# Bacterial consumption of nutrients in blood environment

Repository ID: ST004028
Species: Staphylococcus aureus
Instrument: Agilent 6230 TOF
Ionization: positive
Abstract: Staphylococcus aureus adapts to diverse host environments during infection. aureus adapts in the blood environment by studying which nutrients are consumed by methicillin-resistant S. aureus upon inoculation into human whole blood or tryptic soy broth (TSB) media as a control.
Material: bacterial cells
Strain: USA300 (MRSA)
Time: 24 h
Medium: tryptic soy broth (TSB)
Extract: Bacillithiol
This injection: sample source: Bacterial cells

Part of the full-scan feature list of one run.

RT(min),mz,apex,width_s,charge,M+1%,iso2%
3.83,265.118,6.6e3,96,-,-,-
3.85,582.477,3.6e4,14,1,42,17
3.85,466.267,7.6e3,9,-,-,-
3.85,83.050,6.2e3,6,-,-,-
3.87,413.329,1.1e4,14,-,-,-
3.87,466.411,8.1e3,11,-,-,-
3.88,410.406,1.4e4,15,1,35,-
3.90,206.057,3.4e4,8,-,-,-
3.90,147.102,3.0e4,95,-,-,-
3.90,247.096,2.6e4,90,-,-,-
3.90,264.110,1.7e4,28,-,-,-
3.90,264.010,9.4e3,11,-,-,-
3.92,334.245,3.7e4,16,1,23,-
3.92,260.121,2.5e4,11,-,-,-
3.92,432.286,1.0e4,44,-,-,-
3.92,381.231,7.5e3,12,-,-,-
3.92,518.263,6.5e3,42,-,-,-
3.93,458.383,8.4e3,26,-,-,-
3.93,355.234,7.2e3,10,-,-,-
3.95,469.198,6.2e3,80,-,-,-
3.97,460.299,9.0e3,74,-,-,-
3.97,325.232,8.5e3,92,-,-,-
3.97,108.077,7.2e3,48,-,-,-
3.98,437.246,1.7e4,11,-,-,-
3.98,446.273,8.1e3,15,-,-,-
3.98,136.126,7.9e3,57,-,-,-
3.98,430.326,6.5e3,175,-,-,-
4.00,425.206,6.0e3,24,-,-,-
4.02,445.275,1.5e4,11,-,-,-
4.02,566.538,7.9e3,51,-,-,-
4.02,619.442,7.6e3,205,-,-,-
4.02,450.435,7.4e3,18,-,-,-
4.03,382.375,3.0e4,12,-,-,-
4.03,269.046,7.6e3,9,-,-,-
4.03,291.028,6.4e3,8,-,-,-
4.05,349.184,2.7e4,28,-,-,-
4.05,768.161,1.8e4,228,-,-,-
4.05,394.242,9.5e3,49,-,-,-
4.07,185.118,1.9e4,100,-,-,-
4.07,774.535,7.3e3,132,-,-,-
